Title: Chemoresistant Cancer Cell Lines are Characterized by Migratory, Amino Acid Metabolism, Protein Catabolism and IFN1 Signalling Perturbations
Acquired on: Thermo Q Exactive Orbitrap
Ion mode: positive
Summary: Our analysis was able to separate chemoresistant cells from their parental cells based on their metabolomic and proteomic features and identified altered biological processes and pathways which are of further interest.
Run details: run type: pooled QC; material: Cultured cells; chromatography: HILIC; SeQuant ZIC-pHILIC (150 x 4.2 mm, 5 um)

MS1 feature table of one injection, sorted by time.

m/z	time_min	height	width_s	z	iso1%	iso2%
299.2581	3.31	3.1e6	17	-	-	-
755.5380	3.31	1.6e6	15	-	-	-
378.2648	3.31	1.5e6	14	-	-	-
716.5558	3.33	4.1e6	21	1	53	-
87.1758	3.33	1.7e6	6	-	-	-
352.3208	3.33	1.5e6	17	-	-	-
772.5792	3.34	5.4e6	13	-	-	-
336.3266	3.34	4.3e6	33	1	35	-
690.5429	3.34	4.0e6	21	-	-	-
444.3317	3.34	3.5e6	18	1	35	-
354.3365	3.34	3.4e6	22	-	-	-
316.2846	3.34	2.5e6	15	-	-	-
392.3379	3.34	1.7e6	20	-	-	-
615.5743	3.34	1.6e6	56	-	-	-
469.3934	3.34	1.4e6	11	-	-	-
787.5275	3.34	1.1e6	5	-	-	-
729.5863	3.34	1.1e6	10	-	-	-
716.6111	3.36	5.2e6	48	-	-	-
286.2377	3.36	4.7e6	32	-	-	-
373.2943	3.36	3.6e6	19	1	26	-
774.5955	3.36	3.4e6	31	-	-	-
87.5115	3.36	3.2e6	22	-	-	-
424.3633	3.36	3.0e6	21	-	-	-
357.2997	3.36	2.2e6	17	-	-	-
345.1848	3.36	1.9e6	36	-	-	-
330.2637	3.36	9.2e5	7	-	-	-
768.5287	3.37	4.5e6	16	1	53	-
422.3476	3.37	3.3e6	33	1	33	-
421.3172	3.37	2.6e6	33	-	-	-
380.3368	3.37	2.5e6	21	-	-	-
167.0341	3.37	2.2e6	11	-	-	-
400.3054	3.37	2.0e6	23	-	-	-
821.6231	3.37	1.9e6	23	-	-	-
676.5425	3.37	1.7e6	19	-	-	-
697.5400	3.37	1.4e6	8	-	-	-
184.0744	3.37	1.1e6	14	-	-	-
768.5886	3.39	3.5e6	13	-	-	-
771.6081	3.39	2.4e6	36	-	-	-
800.6127	3.39	2.0e6	23	-	-	-
359.1645	3.39	1.9e6	17	-	-	-
510.4521	3.39	1.6e6	28	-	-	-
271.2267	3.39	1.6e6	17	-	-	-
287.2406	3.39	1.6e6	22	-	-	-
372.7500	3.39	1.1e6	5	-	-	-
336.3092	3.39	1.0e6	10	-	-	-
297.2425	3.39	1.0e6	14	-	-	-
408.3683	3.40	5.0e6	32	1	33	-
763.5938	3.40	3.0e6	41	-	-	-
391.3245	3.40	2.2e6	20	-	-	-
797.6222	3.40	1.8e6	32	-	-	-
743.5777	3.40	1.6e6	14	-	-	-
412.7819	3.40	8.0e5	9	-	-	-
434.3843	3.42	1.2e6	14	-	-	-
313.2372	3.42	1.1e6	5	-	-	-
962.2234	3.42	9.3e5	8	-	-	-
282.2794	3.42	8.8e5	14	-	-	-
675.5430	3.43	3.4e6	23	-	-	-
355.2842	3.43	3.1e6	20	-	-	-
720.5821	3.43	2.9e6	34	-	-	-
773.5826	3.43	2.2e6	25	-	-	-
432.3681	3.43	1.7e6	23	-	-	-
712.5843	3.45	1.5e6	46	-	-	-
385.2945	3.45	1.2e6	11	-	-	-
370.3288	3.45	1.0e6	29	-	-	-
144.9939	3.46	1.6e6	9	-	-	-
144.9644	3.48	1.5e6	12	-	-	-
375.3100	3.48	1.5e6	38	-	-	-
96.8268	3.48	1.3e6	11	-	-	-
456.3997	3.48	1.2e6	42	-	-	-
508.4355	3.48	1.0e6	7	-	-	-
97.5697	3.48	8.2e5	8	-	-	-
482.4202	3.49	2.7e6	23	-	-	-
332.2874	3.49	2.6e6	5	-	-	-
246.1519	3.49	2.4e6	8	-	-	-
310.3104	3.49	2.1e6	42	-	-	-
790.6220	3.49	2.1e6	48	-	-	-
480.4047	3.49	1.7e6	27	-	-	-
356.2803	3.49	1.6e6	23	-	-	-
167.1431	3.49	1.5e6	14	-	-	-
651.5395	3.49	1.4e6	29	-	-	-
308.2430	3.49	1.3e6	11	-	-	-
265.1798	3.49	1.3e6	17	-	-	-
730.5993	3.49	1.1e6	4	-	-	-
698.6063	3.49	8.6e5	10	-	-	-
362.2899	3.51	1.7e6	24	-	-	-
391.3428	3.51	1.4e6	24	-	-	-
393.3387	3.51	1.1e6	14	-	-	-
717.6162	3.51	1.0e6	16	-	-	-
657.5453	3.52	1.7e6	26	-	-	-
144.9977	3.52	1.1e6	7	-	-	-
822.6334	3.52	9.2e5	9	-	-	-
264.2529	3.54	1.5e6	12	-	-	-
285.2249	3.54	8.1e5	12	-	-	-
349.3141	3.57	5.3e6	29	-	-	-
773.6233	3.57	2.7e6	41	-	-	-
630.5109	3.57	1.6e6	26	-	-	-
672.5954	3.57	1.6e6	37	-	-	-
775.6017	3.57	1.5e6	24	-	-	-
347.2788	3.57	1.3e6	21	-	-	-
369.0786	3.57	1.1e6	5	-	-	-
781.5554	3.57	1.1e6	12	-	-	-
700.6274	3.57	1.1e6	11	-	-	-
276.1361	3.57	1.1e6	9	-	-	-
729.5893	3.57	9.3e5	14	-	-	-
503.7145	3.58	8.9e5	7	-	-	-
813.6844	3.60	1.1e6	10	-	-	-
524.2989	3.60	9.0e5	13	-	-	-
269.2111	3.61	1.7e6	24	-	-	-
450.3551	3.61	1.5e6	28	-	-	-
449.3492	3.61	1.2e6	13	-	-	-
347.1635	3.61	9.7e5	10	-	-	-
372.2741	3.61	9.2e5	9	-	-	-
440.3735	3.63	1.8e6	21	-	-	-
185.1537	3.63	1.2e6	21	-	-	-
304.1579	3.63	1.1e6	12	-	-	-
209.1902	3.63	1.1e6	22	-	-	-
364.3055	3.63	1.0e6	14	-	-	-
294.1510	3.63	9.5e5	13	-	-	-
388.3384	3.63	9.2e5	8	-	-	-
572.4705	3.63	9.1e5	9	-	-	-
688.5780	3.64	5.1e6	41	-	-	-
255.1591	3.64	3.1e6	5	-	-	-
284.2220	3.64	2.8e6	33	-	-	-
87.5115	3.64	2.1e6	14	-	-	-
478.3892	3.64	1.5e6	25	-	-	-
510.3914	3.64	1.4e6	27	-	-	-
276.1257	3.64	1.3e6	5	-	-	-
447.3105	3.66	1.9e6	16	-	-	-
225.1486	3.66	1.4e6	12	-	-	-
744.6498	3.66	1.1e6	21	-	-	-
332.2041	3.66	9.5e5	13	-	-	-
338.3632	3.66	9.2e5	47	-	-	-
322.8276	3.66	8.9e5	40	-	-	-
331.2052	3.67	3.4e6	11	-	-	-
158.0813	3.67	2.1e6	17	-	-	-
289.2542	3.67	1.5e6	24	-	-	-
327.8467	3.67	1.5e6	54	-	-	-
316.1771	3.67	9.5e5	7	-	-	-
568.3394	3.67	8.7e5	6	-	-	-
184.0670	3.67	8.5e5	9	-	-	-
272.1856	3.69	4.4e6	9	-	-	-
480.3094	3.69	2.1e6	17	-	-	-
144.9726	3.69	1.7e6	14	-	-	-
816.6423	3.69	1.2e6	18	-	-	-
235.9256	3.69	1.0e6	34	-	-	-
324.8656	3.69	9.8e5	34	-	-	-
360.3463	3.69	7.9e5	15	-	-	-
429.3765	3.70	5.2e6	32	1	22	-
217.1799	3.70	2.6e6	12	-	-	-
144.9703	3.70	2.1e6	68	-	-	-
272.1317	3.70	1.9e6	8	-	-	-
163.0754	3.70	1.7e6	14	-	-	-
158.1541	3.70	8.5e5	5	-	-	-
228.1957	3.72	3.8e6	19	1	25	-
523.3595	3.72	2.9e6	29	-	-	-
691.5330	3.72	1.6e6	27	-	-	-
412.7825	3.72	9.9e5	14	-	-	-
239.1277	3.73	3.4e6	11	-	-	-
315.1744	3.73	2.7e6	47	-	-	-
453.3754	3.73	2.1e6	23	-	-	-
711.5742	3.73	1.5e6	33	-	-	-
420.3321	3.73	1.5e6	14	-	-	-
438.2979	3.73	1.3e6	22	-	-	-
752.5569	3.73	1.1e6	24	-	-	-
801.6182	3.73	1.0e6	8	-	-	-
322.8671	3.73	8.7e5	13	-	-	-
288.2534	3.75	4.3e6	29	-	-	-
414.3574	3.75	1.5e6	26	-	-	-
85.0263	3.75	1.3e6	36	-	-	-
85.0288	3.75	1.2e6	33	-	-	-
595.6403	3.75	1.2e6	29	-	-	-
204.1230	3.75	1.1e6	9	-	-	-
517.3318	3.75	1.1e6	19	-	-	-
356.3720	3.75	8.2e5	9	-	-	-
192.1383	3.75	8.1e5	8	-	-	-
434.3389	3.76	2.4e6	23	-	-	-
508.3762	3.76	2.0e6	30	-	-	-
144.9645	3.76	1.6e6	14	-	-	-
146.9683	3.76	8.9e5	15	-	-	-
334.3108	3.76	8.7e5	14	-	-	-
151.0966	3.78	2.6e6	12	-	-	-
403.3053	3.78	2.3e6	13	-	-	-
562.4497	3.78	1.6e6	8	-	-	-
412.3421	3.78	1.6e6	24	-	-	-
525.3745	3.79	2.3e6	26	-	-	-
146.9607	3.79	8.1e5	6	-	-	-
396.3108	3.81	1.5e6	15	-	-	-
145.0051	3.81	1.3e6	20	-	-	-
818.6021	3.81	1.2e6	6	-	-	-
249.1847	3.81	1.1e6	16	-	-	-
482.3262	3.81	1.0e6	20	-	-	-
123.9644	3.81	9.7e5	47	-	-	-
145.1222	3.81	9.4e5	7	-	-	-
144.9976	3.82	1.4e6	21	-	-	-
133.0860	3.82	1.0e6	12	-	-	-
715.3938	3.82	8.7e5	6	-	-	-
234.1334	3.82	8.7e5	14	-	-	-
184.0743	3.82	8.1e5	19	-	-	-
402.3479	3.84	3.8e6	26	-	-	-
114.0372	3.84	3.0e6	11	-	-	-
